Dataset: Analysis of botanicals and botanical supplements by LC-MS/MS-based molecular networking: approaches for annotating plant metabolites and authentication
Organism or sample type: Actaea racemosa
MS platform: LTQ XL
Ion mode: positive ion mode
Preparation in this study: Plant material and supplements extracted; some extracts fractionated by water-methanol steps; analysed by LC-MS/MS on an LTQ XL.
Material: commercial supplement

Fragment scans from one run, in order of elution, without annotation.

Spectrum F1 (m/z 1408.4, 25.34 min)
[643.5]=19
[769.6]=18
[787.6]=100
[1347.8]=6
[1349.5]=4

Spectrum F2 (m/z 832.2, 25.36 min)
[249.1]=5
[251.1]=7
[265.0]=3
[267.1]=22
[281.1]=30
[325.0]=4
[327.1]=3
[341.1]=9
[355.2]=100
[415.2]=4
[429.1]=7
[503.2]=7
[771.7]=5
[813.5]=8
[814.7]=3

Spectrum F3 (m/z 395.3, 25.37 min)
[168.9]=5
[207.2]=7
[210.2]=6
[237.1]=10
[239.2]=8
[265.2]=5
[267.2]=22
[282.2]=7
[284.5]=8
[291.1]=12
[293.4]=12
[295.2]=5
[303.3]=6
[307.2]=23
[319.4]=10
[320.5]=5
[321.3]=8
[323.3]=6
[327.1]=52
[333.2]=6
[335.2]=25
[336.6]=34
[337.4]=30
[339.3]=5
[345.5]=7
[349.4]=14
[354.1]=10
[359.5]=12
[362.4]=9
[363.3]=100
[364.4]=9
[376.6]=5
[377.3]=67
[378.3]=13
[380.3]=5
[395.3]=10

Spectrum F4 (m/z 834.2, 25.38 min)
[249.0]=4
[251.0]=11
[252.1]=5
[265.1]=6
[267.0]=28
[268.0]=13
[268.9]=8
[281.0]=32
[282.0]=17
[283.0]=11
[284.9]=3
[341.0]=8
[342.1]=4
[343.1]=4
[355.1]=100
[356.1]=55
[357.1]=28
[415.1]=4
[429.1]=6
[430.1]=6
[431.2]=4
[503.0]=3
[504.2]=8
[505.2]=9
[773.5]=19
[774.5]=8
[775.6]=4
[815.5]=14
[816.7]=6
[834.6]=4

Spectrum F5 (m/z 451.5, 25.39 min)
[213.0]=3
[255.3]=7
[279.1]=3
[293.4]=5
[295.3]=5
[307.2]=4
[315.2]=4
[319.4]=4
[321.4]=7
[323.3]=3
[325.3]=3
[335.3]=5
[337.1]=3
[351.4]=5
[359.3]=3
[363.3]=6
[377.5]=5
[379.4]=5
[381.3]=4
[383.1]=4
[389.4]=4
[391.4]=4
[393.4]=7
[395.4]=7
[405.4]=14
[407.4]=4
[415.3]=17
[419.3]=7
[423.4]=5
[433.3]=100
[451.3]=4

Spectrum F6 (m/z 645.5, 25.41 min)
[241.1]=3
[247.1]=4
[290.9]=4
[313.4]=3
[337.2]=4
[363.4]=3
[365.2]=4
[379.4]=5
[381.5]=10
[417.5]=27
[435.4]=68
[453.5]=28
[471.6]=4
[477.4]=8
[493.3]=3
[494.2]=4
[495.5]=23
[512.4]=6
[513.5]=5
[527.5]=10
[528.4]=24
[529.5]=15
[531.1]=6
[557.7]=4
[567.4]=3
[585.0]=12
[585.6]=53
[613.6]=7
[626.5]=100
[627.6]=62
[628.6]=3
[645.6]=26

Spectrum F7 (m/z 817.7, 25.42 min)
[479.3]=3
[493.4]=50
[494.4]=11
[569.5]=8
[607.5]=9
[641.6]=4
[685.6]=57
[686.6]=18
[701.5]=100
[702.6]=36
[757.6]=42
[758.7]=16
[799.6]=8
[800.6]=3
[817.5]=33

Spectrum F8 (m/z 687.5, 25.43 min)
[435.5]=4
[493.4]=9
[494.4]=39
[495.5]=8
[512.4]=5
[569.4]=27
[570.4]=100
[571.4]=20
[625.6]=10
[626.5]=80
[627.5]=32
[655.6]=3
[656.6]=3
[668.5]=19
[669.6]=7
[687.6]=13

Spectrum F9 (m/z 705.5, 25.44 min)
[626.5]=22
[627.5]=10
[644.6]=23
[645.5]=9
[686.5]=100
[687.5]=34

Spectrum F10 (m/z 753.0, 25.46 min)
[514.4]=4
[595.6]=9
[624.7]=4
[667.5]=3
[684.4]=100
[685.6]=83
[686.5]=41
[687.6]=19
[692.6]=16
[693.5]=33
[706.4]=12
[722.1]=4
[722.7]=4
[732.2]=4
[735.7]=3

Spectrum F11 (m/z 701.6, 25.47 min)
[538.5]=3
[641.5]=34
[642.4]=8
[643.5]=7
[668.4]=4
[669.5]=4
[683.5]=100
[684.6]=27
[701.5]=22

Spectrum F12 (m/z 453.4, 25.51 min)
[239.1]=3
[257.3]=6
[269.2]=3
[337.2]=4
[339.4]=5
[341.4]=3
[351.4]=4
[363.3]=7
[365.4]=8
[379.5]=7
[381.3]=12
[383.3]=11
[385.4]=5
[389.3]=4
[399.4]=3
[407.4]=7
[417.3]=21
[421.4]=5
[425.4]=5
[435.4]=100
